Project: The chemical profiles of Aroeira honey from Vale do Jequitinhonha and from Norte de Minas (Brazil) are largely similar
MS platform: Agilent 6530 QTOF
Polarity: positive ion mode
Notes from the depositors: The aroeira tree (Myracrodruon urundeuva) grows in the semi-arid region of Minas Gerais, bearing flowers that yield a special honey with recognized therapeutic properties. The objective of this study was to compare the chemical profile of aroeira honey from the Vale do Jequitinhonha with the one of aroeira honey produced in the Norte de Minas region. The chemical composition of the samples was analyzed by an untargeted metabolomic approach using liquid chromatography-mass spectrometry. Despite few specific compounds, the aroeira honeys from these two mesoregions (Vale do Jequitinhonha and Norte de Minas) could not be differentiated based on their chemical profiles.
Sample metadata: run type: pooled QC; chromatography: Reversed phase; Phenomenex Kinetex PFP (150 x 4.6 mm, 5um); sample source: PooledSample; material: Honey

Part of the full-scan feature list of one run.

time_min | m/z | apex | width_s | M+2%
9.55 | 315.155 | 1.2e3 | 9 | -
9.55 | 476.181 | 1.1e3 | 5 | -
9.55 | 147.060 | 1.1e3 | 4 | -
9.56 | 347.127 | 3.5e3 | 7 | -
9.56 | 240.139 | 1.9e3 | 5 | -
9.56 | 243.113 | 1.5e3 | 5 | -
9.56 | 200.162 | 1.1e3 | 4 | -
9.57 | 261.130 | 2.0e3 | 27 | -
9.57 | 329.175 | 1.5e3 | 4 | -
9.57 | 273.128 | 1.1e3 | 6 | -
9.58 | 152.071 | 4.1e3 | 4 | -
9.58 | 109.066 | 4.0e3 | 5 | -
9.58 | 473.192 | 3.8e3 | 10 | -
9.58 | 321.096 | 1.9e3 | 9 | -
9.58 | 311.114 | 1.4e3 | 3 | -
9.58 | 127.075 | 1.2e3 | 16 | -
9.58 | 172.039 | 2.6e3 | 4 | -
9.58 | 162.055 | 2.1e3 | 5 | -
9.58 | 305.160 | 1.8e3 | 7 | -
9.58 | 192.140 | 1.1e3 | 7 | -
9.59 | 313.118 | 2.5e3 | 4 | -
9.59 | 371.168 | 2.3e3 | 6 | -
9.59 | 234.149 | 2.2e3 | 15 | -
9.59 | 179.070 | 1.4e3 | 6 | -
9.59 | 273.125 | 1.4e3 | 8 | -
9.60 | 195.089 | 3.0e3 | 4 | -
9.60 | 116.050 | 2.6e3 | 6 | -
9.60 | 265.134 | 1.7e3 | 5 | -
9.60 | 161.064 | 1.7e3 | 8 | -
9.60 | 136.078 | 1.3e3 | 12 | -
9.61 | 159.092 | 1.7e3 | 4 | -
9.61 | 128.952 | 1.3e3 | 12 | -
9.62 | 394.142 | 2.6e3 | 5 | -
9.62 | 361.128 | 1.5e3 | 6 | -
9.62 | 138.065 | 1.2e3 | 6 | -
9.62 | 360.137 | 1.1e3 | 4 | -
9.62 | 356.166 | 1.1e3 | 4 | -
9.63 | 260.092 | 3.8e3 | 4 | -
9.63 | 394.139 | 1.9e3 | 6 | -
9.63 | 261.126 | 1.6e3 | 5 | -
9.63 | 230.014 | 1.1e3 | 4 | -
9.64 | 319.174 | 3.2e3 | 5 | -
9.64 | 209.116 | 1.3e3 | 3 | -
9.64 | 441.799 | 1.3e3 | 17 | -
9.64 | 173.106 | 2.9e3 | 4 | -
9.64 | 128.051 | 1.8e3 | 4 | -
9.64 | 136.110 | 1.4e3 | 4 | -
9.64 | 109.076 | 1.4e3 | 3 | -
9.64 | 214.180 | 1.4e3 | 4 | -
9.64 | 349.183 | 1.4e3 | 25 | -
9.64 | 249.110 | 1.4e3 | 3 | -
9.64 | 365.109 | 1.3e3 | 12 | -
9.64 | 118.065 | 1.2e3 | 10 | -
9.64 | 427.187 | 1.1e3 | 5 | -
9.65 | 293.102 | 1.2e3 | 4 | -
9.65 | 285.123 | 1.1e3 | 11 | -
9.66 | 345.150 | 1.7e3 | 4 | -
9.66 | 311.140 | 1.4e3 | 10 | -
9.66 | 307.115 | 1.3e3 | 7 | -
9.67 | 349.125 | 3.7e3 | 7 | -
9.67 | 158.097 | 2.2e3 | 8 | -
9.67 | 425.188 | 1.3e3 | 6 | -
9.67 | 335.109 | 1.1e3 | 3 | -
9.68 | 120.081 | 3.7e3 | 7 | -
9.68 | 389.177 | 1.6e3 | 15 | -
9.68 | 337.090 | 1.5e3 | 11 | -
9.68 | 164.929 | 1.2e3 | 22 | -
9.68 | 289.126 | 1.1e3 | 5 | -
9.69 | 334.222 | 2.9e3 | 4 | -
9.69 | 211.090 | 1.3e3 | 2 | -
9.69 | 188.069 | 1.1e3 | 6 | -
9.69 | 217.109 | 1.1e3 | 7 | -
9.69 | 261.131 | 1.8e3 | 5 | -
9.69 | 245.131 | 1.4e3 | 6 | -
9.69 | 166.086 | 1.4e3 | 5 | -
9.69 | 130.064 | 1.3e3 | 5 | -
9.70 | 351.173 | 1.2e3 | 4 | -
9.70 | 137.098 | 1.2e3 | 6 | -
9.71 | 283.153 | 1.1e3 | 5 | -
9.72 | 195.065 | 3.2e3 | 5 | -
9.72 | 315.147 | 2.5e3 | 10 | -
9.72 | 129.103 | 1.8e3 | 12 | -
9.72 | 317.155 | 1.4e3 | 6 | -
9.72 | 315.104 | 1.1e3 | 4 | -
9.73 | 303.140 | 2.3e3 | 6 | -
9.73 | 367.132 | 2.0e3 | 6 | -
9.73 | 223.065 | 1.2e3 | 7 | -
9.74 | 115.054 | 1.5e3 | 4 | -
9.74 | 367.126 | 1.5e3 | 4 | -
9.74 | 211.133 | 1.3e3 | 8 | -
9.75 | 149.058 | 2.4e3 | 7 | -
9.75 | 123.044 | 1.7e3 | 5 | -
9.75 | 305.154 | 1.4e3 | 10 | -
9.75 | 141.958 | 1.1e3 | 24 | -
9.75 | 345.151 | 2.3e3 | 5 | -
9.75 | 271.085 | 1.8e3 | 4 | -
9.75 | 123.116 | 1.6e3 | 16 | -
9.75 | 514.159 | 1.4e3 | 4 | -
9.75 | 167.067 | 1.2e3 | 22 | -
9.76 | 331.128 | 3.2e3 | 18 | -
9.76 | 353.157 | 3.1e3 | 8 | -
9.76 | 261.127 | 2.0e3 | 6 | -
9.76 | 533.220 | 1.8e3 | 4 | -
9.76 | 136.111 | 1.5e3 | 4 | -
9.76 | 446.799 | 1.3e3 | 12 | -
9.76 | 153.138 | 1.3e3 | 10 | -
9.77 | 335.105 | 1.6e3 | 7 | -
9.78 | 307.110 | 1.0e3 | 3 | -
9.79 | 253.104 | 2.9e3 | 4 | -
9.80 | 284.111 | 3.2e3 | 41 | -
9.80 | 171.054 | 2.0e3 | 4 | -
9.80 | 134.892 | 1.4e3 | 19 | -
9.80 | 391.283 | 1.2e3 | 7 | -
9.80 | 433.140 | 1.2e3 | 5 | -
9.80 | 409.183 | 3.0e3 | 6 | -
9.80 | 289.164 | 2.2e3 | 8 | -
9.80 | 415.255 | 2.2e3 | 4 | -
9.80 | 432.280 | 1.8e3 | 5 | -
9.80 | 149.098 | 1.3e3 | 5 | -
9.80 | 161.061 | 1.3e3 | 7 | -
9.81 | 160.076 | 2.1e3 | 6 | -
9.81 | 128.951 | 1.9e3 | 3 | -
9.81 | 293.100 | 1.3e3 | 5 | -
9.81 | 249.112 | 1.2e3 | 3 | -
9.82 | 195.092 | 4.0e3 | 4 | -
9.82 | 367.077 | 4.0e3 | 5 | -
9.82 | 311.113 | 2.8e3 | 6 | -
9.82 | 309.159 | 2.2e3 | 5 | -
9.82 | 347.124 | 2.2e3 | 13 | -
9.82 | 213.104 | 1.9e3 | 5 | -
9.82 | 179.070 | 1.3e3 | 4 | -
9.82 | 325.135 | 1.2e3 | 4 | -
9.82 | 265.098 | 1.1e3 | 14 | -
9.83 | 225.104 | 1.5e3 | 6 | -
9.83 | 136.047 | 1.1e3 | 4 | -
9.84 | 229.097 | 2.6e3 | 3 | -
9.84 | 169.122 | 1.6e3 | 6 | -
9.84 | 221.118 | 1.4e3 | 6 | -
9.85 | 324.133 | 3.8e3 | 4 | -
9.85 | 261.130 | 1.8e3 | 5 | -
9.85 | 336.109 | 1.6e3 | 4 | -
9.86 | 273.123 | 4.1e3 | 3 | -
9.86 | 349.100 | 2.3e3 | 9 | -
9.86 | 109.074 | 2.1e3 | 26 | -
9.86 | 357.151 | 1.7e3 | 5 | -
9.87 | 227.120 | 2.3e3 | 5 | -
9.87 | 128.070 | 2.0e3 | 4 | -
9.87 | 217.105 | 1.6e3 | 30 | -
9.87 | 382.147 | 1.6e3 | 17 | -
9.87 | 363.114 | 1.1e3 | 21 | -
9.88 | 451.214 | 1.9e3 | 5 | -
9.88 | 161.067 | 1.8e3 | 4 | -
9.88 | 144.046 | 1.1e3 | 6 | -
9.89 | 243.940 | 1.3e3 | 21 | -
9.89 | 250.148 | 1.1e3 | 4 | -
9.89 | 241.134 | 1.1e3 | 2 | -
9.90 | 105.034 | 1.2e3 | 15 | -
9.91 | 513.158 | 3.8e3 | 5 | -
9.91 | 348.104 | 1.7e3 | 5 | -
9.91 | 265.027 | 1.1e3 | 6 | -
9.91 | 191.107 | 2.8e3 | 5 | -
9.91 | 150.112 | 2.0e3 | 13 | -
9.91 | 375.122 | 1.3e3 | 6 | -
9.91 | 349.184 | 1.2e3 | 13 | -
9.91 | 116.930 | 1.1e3 | 14 | -
9.92 | 131.085 | 3.6e3 | 5 | -
9.92 | 110.072 | 1.3e3 | 5 | -
9.93 | 135.044 | 4.5e3 | 6 | -
9.93 | 149.096 | 3.6e3 | 5 | -
9.93 | 333.149 | 2.1e3 | 28 | -
9.93 | 172.039 | 1.3e3 | 6 | -
9.93 | 533.222 | 1.2e3 | 4 | -
9.94 | 307.115 | 3.8e3 | 5 | -
9.94 | 167.106 | 1.9e3 | 4 | -
9.94 | 145.099 | 1.6e3 | 4 | -
9.94 | 265.074 | 1.5e3 | 5 | -
9.94 | 251.089 | 1.4e3 | 8 | -
9.94 | 309.095 | 1.4e3 | 6 | -
9.94 | 297.097 | 1.4e3 | 3 | -
9.94 | 247.066 | 1.1e3 | 5 | -
9.94 | 153.055 | 1.1e3 | 9 | -
9.95 | 348.108 | 2.2e3 | 3 | -
9.95 | 308.115 | 2.1e3 | 10 | -
9.95 | 135.080 | 1.2e3 | 8 | -
9.95 | 216.978 | 1.1e3 | 7 | -
9.96 | 304.177 | 3.0e3 | 4 | -
9.96 | 128.071 | 1.5e3 | 4 | -
9.96 | 201.123 | 1.5e3 | 20 | -
9.96 | 183.099 | 1.4e3 | 5 | -
9.96 | 311.140 | 1.1e3 | 9 | -
9.96 | 305.165 | 1.1e3 | 3 | -
9.96 | 518.166 | 1.1e3 | 6 | -
9.96 | 129.070 | 1.1e3 | 4 | -
9.96 | 133.927 | 1.7e3 | 19 | -
9.96 | 335.097 | 1.6e3 | 3 | -
9.96 | 165.055 | 1.3e3 | 8 | -
9.96 | 465.196 | 1.2e3 | 4 | -
9.97 | 360.107 | 4.2e3 | 4 | -
9.97 | 267.114 | 3.0e3 | 5 | -
9.97 | 142.123 | 2.3e3 | 7 | -
9.97 | 547.199 | 2.0e3 | 22 | -
9.97 | 269.128 | 1.2e3 | 4 | -
9.98 | 351.140 | 2.2e3 | 9 | -
9.98 | 293.130 | 1.4e3 | 5 | -
9.98 | 350.126 | 1.2e3 | 5 | -
9.98 | 441.804 | 1.2e3 | 21 | -
10.00 | 159.067 | 3.5e3 | 4 | -
10.00 | 186.149 | 1.7e3 | 15 | -
10.00 | 391.158 | 1.6e3 | 3 | -
10.01 | 391.155 | 2.2e3 | 3 | -
10.01 | 330.136 | 1.8e3 | 5 | -
10.01 | 226.144 | 1.7e3 | 4 | -
10.01 | 158.096 | 1.3e3 | 17 | -
10.01 | 124.040 | 1.2e3 | 12 | -
10.02 | 309.124 | 4.5e3 | 5 | -
10.02 | 109.101 | 4.2e3 | 5 | -
10.02 | 384.157 | 3.0e3 | 5 | -
10.02 | 226.141 | 1.7e3 | 5 | -
10.02 | 194.116 | 1.6e3 | 4 | -
10.02 | 125.096 | 1.2e3 | 15 | -
10.02 | 315.155 | 2.0e3 | 5 | -
10.02 | 330.131 | 1.8e3 | 4 | -
10.02 | 399.155 | 1.1e3 | 5 | -
10.03 | 238.110 | 1.3e3 | 5 | -
10.03 | 365.105 | 1.1e3 | 18 | -
10.04 | 373.038 | 2.0e3 | 4 | -
10.04 | 333.189 | 1.6e3 | 3 | -
10.04 | 393.107 | 1.6e3 | 4 | -
10.04 | 121.086 | 1.1e3 | 2 | -
10.05 | 149.056 | 1.6e3 | 6 | -
10.06 | 114.066 | 1.3e3 | 14 | -
10.06 | 289.163 | 1.1e3 | 8 | -
10.06 | 371.125 | 1.1e3 | 4 | -
10.07 | 347.121 | 2.2e3 | 14 | -
10.07 | 349.185 | 1.1e3 | 3 | -
10.07 | 383.154 | 1.2e3 | 11 | -
10.07 | 388.131 | 1.1e3 | 21 | -
10.08 | 179.070 | 4.0e3 | 4 | -
10.08 | 155.034 | 2.5e3 | 4 | -
10.08 | 127.038 | 2.0e3 | 11 | -
10.08 | 357.152 | 1.4e3 | 8 | -
10.09 | 367.130 | 3.1e3 | 6 | -
10.09 | 363.198 | 2.7e3 | 5 | -
10.09 | 147.044 | 2.0e3 | 4 | -
10.09 | 151.076 | 1.2e3 | 3 | -
10.09 | 245.083 | 1.2e3 | 3 | -
10.10 | 383.097 | 3.1e3 | 5 | -
10.10 | 349.107 | 2.5e3 | 4 | -
10.10 | 110.975 | 2.1e3 | 26 | -
10.10 | 151.111 | 1.5e3 | 7 | -
10.10 | 323.055 | 1.4e3 | 5 | -
10.10 | 189.045 | 1.4e3 | 4 | -
10.11 | 362.196 | 4.0e3 | 4 | -
10.11 | 367.077 | 3.4e3 | 8 | -
10.11 | 132.045 | 3.2e3 | 5 | -
10.11 | 423.088 | 3.0e3 | 4 | -
10.11 | 231.078 | 2.6e3 | 5 | -
10.11 | 255.111 | 2.3e3 | 5 | -
10.11 | 377.084 | 1.5e3 | 5 | -
10.11 | 321.125 | 1.1e3 | 7 | -
10.12 | 206.081 | 4.8e3 | 3 | -
10.12 | 133.065 | 2.4e3 | 4 | -
10.12 | 136.076 | 2.3e3 | 6 | -
10.12 | 333.185 | 2.0e3 | 3 | -
10.12 | 160.076 | 1.9e3 | 5 | -
10.12 | 176.071 | 1.6e3 | 7 | -
10.12 | 312.117 | 1.2e3 | 5 | -
10.12 | 185.074 | 1.1e3 | 4 | -
10.12 | 150.092 | 3.5e3 | 4 | -
10.12 | 148.077 | 3.0e3 | 6 | -
10.12 | 300.124 | 2.9e3 | 5 | -
10.12 | 418.243 | 1.5e3 | 3 | -
10.12 | 303.146 | 1.3e3 | 33 | -
10.13 | 425.160 | 4.7e3 | 4 | -
10.13 | 254.117 | 2.5e3 | 4 | -
10.13 | 139.112 | 2.3e3 | 5 | -
10.13 | 314.129 | 2.3e3 | 3 | -
10.13 | 135.082 | 1.1e3 | 4 | -
10.14 | 146.060 | 3.9e3 | 7 | -
10.14 | 311.114 | 3.4e3 | 8 | -
10.14 | 476.308 | 1.9e3 | 4 | -
10.15 | 261.128 | 2.3e3 | 9 | -
10.15 | 459.281 | 1.9e3 | 4 | -
10.15 | 225.148 | 1.8e3 | 6 | -
10.15 | 103.054 | 1.6e3 | 6 | -
10.15 | 232.028 | 1.5e3 | 3 | -
10.15 | 317.152 | 1.5e3 | 3 | -
10.15 | 188.040 | 1.5e3 | 4 | -
10.15 | 213.077 | 1.4e3 | 6 | -
10.15 | 122.130 | 1.3e3 | 8 | -
10.16 | 347.122 | 2.5e3 | 8 | -
10.16 | 238.046 | 1.3e3 | 4 | -
10.16 | 262.109 | 1.2e3 | 7 | -
10.17 | 150.127 | 2.0e3 | 16 | -
10.17 | 116.931 | 1.2e3 | 22 | -
10.17 | 171.092 | 1.1e3 | 5 | -
10.18 | 455.182 | 3.6e3 | 5 | -
10.18 | 162.091 | 3.0e3 | 8 | -
10.18 | 227.110 | 2.8e3 | 11 | -
10.18 | 333.183 | 2.2e3 | 6 | -
10.18 | 335.103 | 1.9e3 | 21 | -
10.18 | 343.136 | 1.3e3 | 2 | -
10.18 | 201.121 | 1.3e3 | 6 | -
10.18 | 346.089 | 1.1e3 | 3 | -
10.18 | 180.102 | 4.6e3 | 5 | -
10.18 | 211.029 | 2.4e3 | 4 | -
10.18 | 329.171 | 1.9e3 | 46 | -
10.18 | 315.156 | 1.8e3 | 12 | -
10.18 | 112.076 | 1.6e3 | 4 | -
10.18 | 128.951 | 1.5e3 | 17 | -
10.18 | 211.086 | 1.3e3 | 5 | -
10.18 | 517.225 | 1.2e3 | 11 | -
10.19 | 147.080 | 3.2e3 | 7 | -
10.19 | 233.079 | 3.1e3 | 5 | -
10.19 | 109.070 | 2.2e3 | 6 | -
10.19 | 159.012 | 1.8e3 | 5 | -
10.19 | 205.018 | 1.1e3 | 5 | -
10.20 | 200.106 | 2.2e3 | 5 | -
10.20 | 129.070 | 1.9e3 | 8 | -
10.20 | 306.209 | 1.3e3 | 4 | -
10.20 | 128.144 | 1.1e3 | 16 | -
10.21 | 134.062 | 2.1e3 | 4 | -
10.21 | 255.060 | 1.6e3 | 4 | -
10.21 | 213.072 | 1.4e3 | 3 | -
10.21 | 495.239 | 1.2e3 | 4 | -
10.21 | 295.050 | 1.1e3 | 4 | -
10.22 | 347.085 | 3.5e3 | 26 | -
10.22 | 367.130 | 1.8e3 | 4 | -
10.22 | 110.071 | 1.7e3 | 16 | -
10.22 | 151.114 | 1.4e3 | 5 | -
10.23 | 420.157 | 4.5e3 | 4 | -
10.23 | 209.153 | 1.6e3 | 4 | -
10.23 | 259.153 | 1.5e3 | 4 | -
10.23 | 274.108 | 1.4e3 | 4 | -
10.23 | 125.097 | 1.2e3 | 2 | -
10.23 | 181.085 | 1.4e3 | 3 | -
10.23 | 241.101 | 1.4e3 | 4 | -
10.24 | 132.102 | 1.9e3 | 15 | -
10.24 | 141.959 | 1.2e3 | 8 | -
10.24 | 249.146 | 1.2e3 | 7 | -
10.24 | 197.069 | 1.2e3 | 12 | -
10.24 | 307.108 | 1.1e3 | 10 | -
10.24 | 170.994 | 1.1e3 | 3 | -
10.24 | 241.097 | 1.1e3 | 4 | -
10.25 | 353.152 | 1.5e3 | 8 | -
10.26 | 388.136 | 1.5e3 | 6 | -
10.26 | 425.171 | 1.2e3 | 4 | -
10.26 | 279.159 | 1.2e3 | 14 | -
10.27 | 153.132 | 1.8e3 | 3 | -
10.27 | 251.121 | 1.6e3 | 5 | -
10.27 | 130.063 | 1.5e3 | 10 | -
10.27 | 297.098 | 1.4e3 | 7 | -
10.27 | 306.110 | 1.1e3 | 4 | -
10.28 | 159.067 | 3.0e3 | 4 | -
10.28 | 146.061 | 1.6e3 | 6 | -
10.28 | 323.139 | 1.2e3 | 5 | -
10.28 | 261.045 | 1.2e3 | 8 | -
10.29 | 161.134 | 2.7e3 | 4 | -
10.29 | 241.944 | 2.7e3 | 90 | -
10.29 | 349.182 | 1.9e3 | 12 | -
10.29 | 335.107 | 1.8e3 | 4 | -
10.29 | 305.158 | 1.5e3 | 32 | -
10.29 | 133.101 | 1.3e3 | 6 | -
10.29 | 223.066 | 1.1e3 | 6 | -
10.29 | 135.044 | 4.7e3 | 8 | -
10.29 | 119.085 | 3.3e3 | 5 | -
10.29 | 165.128 | 3.3e3 | 4 | -
10.30 | 189.127 | 4.9e3 | 4 | -
10.30 | 309.103 | 3.4e3 | 3 | -
10.30 | 161.132 | 3.0e3 | 4 | -
10.30 | 147.117 | 2.9e3 | 4 | -
10.30 | 439.187 | 2.4e3 | 3 | -
10.30 | 248.133 | 2.2e3 | 5 | -
10.30 | 293.126 | 1.7e3 | 4 | -
10.30 | 416.248 | 1.5e3 | 4 | -
10.31 | 135.117 | 2.5e3 | 7 | -
10.31 | 337.124 | 2.3e3 | 4 | -
10.31 | 111.089 | 1.2e3 | 8 | -
10.32 | 227.104 | 2.2e3 | 6 | -
10.32 | 475.204 | 1.9e3 | 4 | -
10.32 | 151.075 | 1.5e3 | 10 | -
10.32 | 185.108 | 1.4e3 | 5 | -
10.32 | 225.107 | 1.2e3 | 4 | -
10.33 | 261.126 | 2.1e3 | 26 | -
10.33 | 135.080 | 1.3e3 | 7 | -
10.34 | 288.123 | 3.8e3 | 3 | -
10.34 | 365.102 | 3.0e3 | 21 | -
10.34 | 335.101 | 2.1e3 | 19 | -
10.34 | 270.112 | 1.9e3 | 4 | -
10.34 | 258.110 | 1.4e3 | 5 | -
10.35 | 367.128 | 3.3e3 | 5 | -
10.35 | 425.158 | 1.8e3 | 8 | -
10.35 | 217.103 | 1.5e3 | 8 | -
10.35 | 258.113 | 1.3e3 | 7 | -
10.35 | 304.188 | 1.1e3 | 7 | -
10.36 | 382.149 | 1.7e3 | 50 | -
10.37 | 111.043 | 2.2e3 | 6 | -
10.37 | 144.080 | 1.2e3 | 7 | -
10.37 | 388.132 | 1.1e3 | 6 | -
10.37 | 435.182 | 1.1e3 | 7 | -
